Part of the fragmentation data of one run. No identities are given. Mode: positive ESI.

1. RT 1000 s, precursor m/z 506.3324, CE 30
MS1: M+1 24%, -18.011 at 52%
VS (70-100%): 88.1116. M (10-30%): 57.0539	97.0649.

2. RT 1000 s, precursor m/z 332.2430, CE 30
VS (70-100%): 88.1120. S (30-70%): 55.8280	69.7225	85.5209	177.6964	188.8760.

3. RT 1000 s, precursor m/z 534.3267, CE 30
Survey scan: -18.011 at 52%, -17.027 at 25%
VS (70-100%): 88.1121. S (30-70%): 59.0605	62.9053	233.7381	346.9247.

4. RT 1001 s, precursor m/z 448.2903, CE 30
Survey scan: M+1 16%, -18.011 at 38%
VS (70-100%): 88.1119. M (10-30%): 59.0603	99.0438	311.8185.

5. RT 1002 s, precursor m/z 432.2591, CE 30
VS (70-100%): 88.1119. M (10-30%): 135.0802	159.0647	244.8209.

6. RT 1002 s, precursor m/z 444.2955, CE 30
VS (70-100%): 88.1117. M (10-30%): 51.3321	55.7188	81.3252	102.1272.

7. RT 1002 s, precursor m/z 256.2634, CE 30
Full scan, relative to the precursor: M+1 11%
VS (70-100%): 256.2629. M (10-30%): 51.3259	167.7551.

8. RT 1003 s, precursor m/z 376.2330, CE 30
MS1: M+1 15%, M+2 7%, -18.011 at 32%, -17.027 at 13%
VS (70-100%): 88.1119. S (30-70%): 59.0604	122.9960	262.3047	355.6937.

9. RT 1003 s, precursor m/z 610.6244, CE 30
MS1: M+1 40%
VS (70-100%): 282.2793	299.3062	310.3094. S (30-70%): 281.2941	309.3247	327.3374	565.5661. M (10-30%): 102.1357	208.0177	226.8839	355.0613	469.6894.

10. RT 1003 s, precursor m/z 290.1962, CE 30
VS (70-100%): 169.0866. S (30-70%): 127.0752	187.9765	237.7741.

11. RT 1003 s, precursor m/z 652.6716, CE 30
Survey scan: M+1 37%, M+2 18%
VS (70-100%): 88.1119. W (0-10%): 96.9784	373.2271.

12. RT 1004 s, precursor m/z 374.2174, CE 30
VS (70-100%): 88.1120. S (30-70%): 59.0601	67.0095	94.9370	217.1796.

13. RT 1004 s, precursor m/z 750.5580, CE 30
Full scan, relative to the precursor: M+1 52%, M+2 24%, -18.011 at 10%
VS (70-100%): 88.1119. W (0-10%): 89.1156	116.1470	547.1714	626.5804.

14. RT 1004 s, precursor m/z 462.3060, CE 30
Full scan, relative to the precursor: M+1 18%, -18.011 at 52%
VS (70-100%): 88.1124	102.1276. S (30-70%): 59.0603	104.1341	112.0660.

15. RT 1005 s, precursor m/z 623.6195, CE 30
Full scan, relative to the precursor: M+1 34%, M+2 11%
VS (70-100%): 339.2900	589.5172. S (30-70%): 70.9158	325.2747.

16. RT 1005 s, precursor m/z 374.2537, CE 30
VS (70-100%): 88.1120. S (30-70%): 72.1797	102.1275	107.2960.

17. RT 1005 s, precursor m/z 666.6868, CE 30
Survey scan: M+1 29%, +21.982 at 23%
VS (70-100%): 102.1278. M (10-30%): 70.7192	84.1571	85.6119	93.9532	96.4417	179.6190	430.4706.

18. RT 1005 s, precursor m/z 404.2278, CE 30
VS (70-100%): 88.1120. S (30-70%): 59.0603	165.1901. M (10-30%): 62.0736	326.6890.

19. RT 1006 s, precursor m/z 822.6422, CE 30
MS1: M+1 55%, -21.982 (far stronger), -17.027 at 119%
VS (70-100%): 822.6420. W (0-10%): 184.0726	185.0762	238.9193	262.9113	268.2886	780.8262.

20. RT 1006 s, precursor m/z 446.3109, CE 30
VS (70-100%): 88.1120. S (30-70%): 59.0603	71.2817	99.8238. M (10-30%): 60.0220	72.7874	124.5515	147.3279.

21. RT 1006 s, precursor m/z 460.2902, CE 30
VS (70-100%): 159.0651. S (30-70%): 88.1119	102.1279	119.0858	337.3655	383.3149.

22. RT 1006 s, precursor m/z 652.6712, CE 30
VS (70-100%): 88.1119. S (30-70%): 72.1646	87.4094	168.4736	296.7331.

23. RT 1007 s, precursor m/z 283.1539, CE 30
VS (70-100%): 60.3365	120.6192	170.6172.

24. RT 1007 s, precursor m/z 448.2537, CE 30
VS (70-100%): 88.1122. M (10-30%): 97.0641	329.7087	436.4241.

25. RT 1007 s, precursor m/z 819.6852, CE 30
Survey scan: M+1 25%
VS (70-100%): 184.0732. M (10-30%): 185.0765. W (0-10%): 86.0962	124.9998	186.0776.

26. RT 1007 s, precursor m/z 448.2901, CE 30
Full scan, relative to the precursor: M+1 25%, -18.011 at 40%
VS (70-100%): 88.1119. S (30-70%): 59.0602	291.8559	402.8770. M (10-30%): 174.0504.

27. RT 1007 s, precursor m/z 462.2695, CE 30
VS (70-100%): 88.1118. S (30-70%): 61.5953	64.1534	69.3972	85.6822	116.7537	188.4652	204.9359.

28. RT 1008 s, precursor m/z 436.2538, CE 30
VS (70-100%): 149.0231. M (10-30%): 167.0336. W (0-10%): 71.0853	138.8746	184.0421	271.9625.

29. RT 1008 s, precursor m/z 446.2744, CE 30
VS (70-100%): 88.1121. S (30-70%): 59.0604	102.1275	282.2814.

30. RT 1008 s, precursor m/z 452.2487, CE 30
VS (70-100%): 63.9695	89.0596	133.0863	178.2138	239.1472. S (30-70%): 113.0593	255.2246	307.0218.

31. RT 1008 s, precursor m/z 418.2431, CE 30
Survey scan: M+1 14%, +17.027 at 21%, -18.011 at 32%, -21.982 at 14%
VS (70-100%): 88.1116	329.2912	361.9467. S (30-70%): 56.9211.

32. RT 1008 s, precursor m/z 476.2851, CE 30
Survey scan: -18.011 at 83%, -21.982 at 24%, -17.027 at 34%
VS (70-100%): 58.0654	59.0602	74.0961	88.1122	102.1272	234.1871	270.7634	311.9135	359.3588	469.1360. S (30-70%): 170.1424.

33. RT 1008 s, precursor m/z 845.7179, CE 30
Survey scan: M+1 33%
VS (70-100%): 184.0744	250.2531	602.5858. S (30-70%): 143.9126	619.6990.

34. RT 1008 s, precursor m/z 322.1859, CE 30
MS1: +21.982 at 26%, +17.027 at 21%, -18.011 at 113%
VS (70-100%): 73.3247	156.3760	180.1316	274.0591.

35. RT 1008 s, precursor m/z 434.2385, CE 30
VS (70-100%): 59.0604	88.1116	92.1001	308.9473	430.2880. S (30-70%): 86.0610.

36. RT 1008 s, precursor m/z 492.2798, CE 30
VS (70-100%): 102.1276. S (30-70%): 59.0604	69.1610	103.7772. M (10-30%): 300.4240.

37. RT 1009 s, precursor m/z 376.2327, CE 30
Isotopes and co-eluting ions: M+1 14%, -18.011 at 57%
VS (70-100%): 88.1119. S (30-70%): 50.8437	60.0806	78.3416	86.4325	232.4087.

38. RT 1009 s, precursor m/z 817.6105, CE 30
VS (70-100%): 184.0733. W (0-10%): 86.0962.

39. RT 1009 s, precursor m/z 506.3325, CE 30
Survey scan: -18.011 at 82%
VS (70-100%): 88.1119. S (30-70%): 54.0694	59.0603	84.3921	123.2010	168.3199	287.3649.

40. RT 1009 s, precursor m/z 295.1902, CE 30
VS (70-100%): 84.2041	118.6375	132.0869	159.9186.

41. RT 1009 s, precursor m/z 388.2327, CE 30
VS (70-100%): 88.1122. M (10-30%): 54.9632	83.5633	114.8387	123.1880.

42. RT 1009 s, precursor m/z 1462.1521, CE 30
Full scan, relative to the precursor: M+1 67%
VS (70-100%): 591.5702. M (10-30%): 184.0734	304.1255	325.2752	339.2888	592.5719.

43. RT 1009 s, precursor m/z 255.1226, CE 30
VS (70-100%): 59.7856	78.6976	82.0422	105.7255	152.9426.

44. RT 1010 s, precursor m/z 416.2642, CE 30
VS (70-100%): 61.3896	88.1121	104.0285	135.7189. S (30-70%): 53.4772	89.4112	115.6479	122.3450	171.5201.

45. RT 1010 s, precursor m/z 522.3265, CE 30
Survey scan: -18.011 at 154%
VS (70-100%): 59.0605	88.1121	89.9304	97.0638	256.9902	259.9098	300.2061	315.3676	342.7382	343.2321	364.8836	514.3906.

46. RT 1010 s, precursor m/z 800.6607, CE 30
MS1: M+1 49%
VS (70-100%): 184.0731	250.2528. M (10-30%): 238.2530	602.5875. W (0-10%): 121.1013	125.0008	135.1169	184.0518	236.2372	250.2195	251.2563	268.2640	352.3554	590.5911	603.5933	604.6050	617.5512	620.5981.

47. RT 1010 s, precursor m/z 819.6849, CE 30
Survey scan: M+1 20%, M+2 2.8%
VS (70-100%): 184.0731. M (10-30%): 185.0764	186.0772. W (0-10%): 86.0966	88.1122	124.9999	187.0809	592.5724.

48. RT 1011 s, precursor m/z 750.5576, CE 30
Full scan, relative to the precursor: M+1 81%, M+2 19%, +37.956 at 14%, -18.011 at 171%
VS (70-100%): 88.1119. W (0-10%): 163.9847	268.8015	313.7408	370.2892	666.4515	721.7134.

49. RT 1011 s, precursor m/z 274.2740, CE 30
VS (70-100%): 274.2735. M (10-30%): 56.8990	98.0911	113.0598	202.9393	217.9453	239.1288.

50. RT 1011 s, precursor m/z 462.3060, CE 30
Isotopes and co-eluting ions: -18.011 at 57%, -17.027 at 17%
VS (70-100%): 88.1119	102.1278. S (30-70%): 59.0605	409.2496.

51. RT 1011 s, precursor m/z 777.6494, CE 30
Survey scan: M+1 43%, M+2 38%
VS (70-100%): 184.0738. S (30-70%): 142.1300	522.5609.

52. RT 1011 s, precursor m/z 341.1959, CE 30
VS (70-100%): 51.5929	53.6458	56.3119	61.8165	151.9055	197.8830	198.6308	341.1973.

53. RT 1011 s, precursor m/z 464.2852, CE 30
VS (70-100%): 74.0963. S (30-70%): 68.0353	68.9181	80.1646	87.2439	96.3580	162.3981.

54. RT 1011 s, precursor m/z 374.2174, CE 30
VS (70-100%): 88.1118. M (10-30%): 70.2631	118.4330	231.5822.

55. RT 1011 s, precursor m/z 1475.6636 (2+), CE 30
VS (70-100%): 591.5712. S (30-70%): 711.5302	754.5715. M (10-30%): 203.6294	230.5667	276.0892	549.5677	592.5738	667.6918	755.5854	807.3629.

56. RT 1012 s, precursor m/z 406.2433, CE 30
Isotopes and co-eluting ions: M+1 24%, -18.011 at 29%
VS (70-100%): 88.1119. S (30-70%): 53.3289	71.7880	95.2231	161.6278.

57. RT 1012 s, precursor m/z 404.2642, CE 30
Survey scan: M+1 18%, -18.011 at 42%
VS (70-100%): 88.1120. S (30-70%): 73.0653	102.1277	194.0850	263.8091. M (10-30%): 146.9258.

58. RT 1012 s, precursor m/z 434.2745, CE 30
VS (70-100%): 88.1117. S (30-70%): 96.1308	186.1179	206.1491.

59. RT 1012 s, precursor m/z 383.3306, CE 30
VS (70-100%): 383.3299. M (10-30%): 50.0688	88.1122	186.2003	299.8822.

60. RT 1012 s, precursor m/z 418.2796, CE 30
VS (70-100%): 74.0963	88.1119. S (30-70%): 59.0603	93.0718	175.1550	375.8693.

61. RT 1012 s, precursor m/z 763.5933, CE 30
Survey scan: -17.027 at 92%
VS (70-100%): 102.1275. M (10-30%): 184.0741. W (0-10%): 101.9429	107.8776	576.1907.

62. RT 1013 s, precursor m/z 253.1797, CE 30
VS (70-100%): 55.7658	64.6612.

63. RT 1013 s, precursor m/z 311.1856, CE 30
VS (70-100%): 56.9273	97.5458	247.2095.

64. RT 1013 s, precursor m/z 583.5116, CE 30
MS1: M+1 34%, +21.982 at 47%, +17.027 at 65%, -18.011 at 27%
VS (70-100%): 89.0597	179.1066	203.1094. S (30-70%): 224.7445	275.1765.

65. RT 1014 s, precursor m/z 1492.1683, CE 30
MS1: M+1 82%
VS (70-100%): 195.5085	630.2794.

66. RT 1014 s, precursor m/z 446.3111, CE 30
VS (70-100%): 88.1120. S (30-70%): 102.1277. M (10-30%): 75.9596	140.8304.

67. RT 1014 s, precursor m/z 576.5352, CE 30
VS (70-100%): 88.1121. S (30-70%): 95.0963	236.9387	238.2278	258.1111.

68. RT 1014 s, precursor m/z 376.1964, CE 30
VS (70-100%): 88.1120. S (30-70%): 59.0602	125.4023. M (10-30%): 59.2197	138.6331	306.4457.

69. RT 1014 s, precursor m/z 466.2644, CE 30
VS (70-100%): 88.1116	97.0645	370.2664. S (30-70%): 216.5162.

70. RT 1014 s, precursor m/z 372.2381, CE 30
VS (70-100%): 88.1116. M (10-30%): 257.9982	292.7420	361.0002.

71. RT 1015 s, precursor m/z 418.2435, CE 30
VS (70-100%): 88.1119. M (10-30%): 52.2015	74.0964	75.7701	98.4871	139.3454	216.4665.

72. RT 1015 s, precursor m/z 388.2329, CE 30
VS (70-100%): 88.1120. M (10-30%): 57.0150	124.0256	216.0497.

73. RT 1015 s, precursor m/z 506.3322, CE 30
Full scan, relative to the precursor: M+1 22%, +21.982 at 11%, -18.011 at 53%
VS (70-100%): 88.1119. M (10-30%): 65.9214	143.5280	249.7260.

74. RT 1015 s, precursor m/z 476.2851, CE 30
VS (70-100%): 59.0603	88.1119. S (30-70%): 107.0484	380.7615	414.0089.

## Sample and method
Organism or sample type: Caenorhabditis elegans
Mass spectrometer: Thermo Orbitrap ID-X Tribrid
Run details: time: day 1 adult; genotype: osm-8(dr170) mutant; medium: NGM plates with OP50, 51 mM NaCl; method: positive mode lipidomics, C18; material: whole worms (day 1 adults); chromatography: Reversed phase; Thermo Accucore Vanquish C18+ UHPLC (100 x 2.1mm, 1.5um)
Study: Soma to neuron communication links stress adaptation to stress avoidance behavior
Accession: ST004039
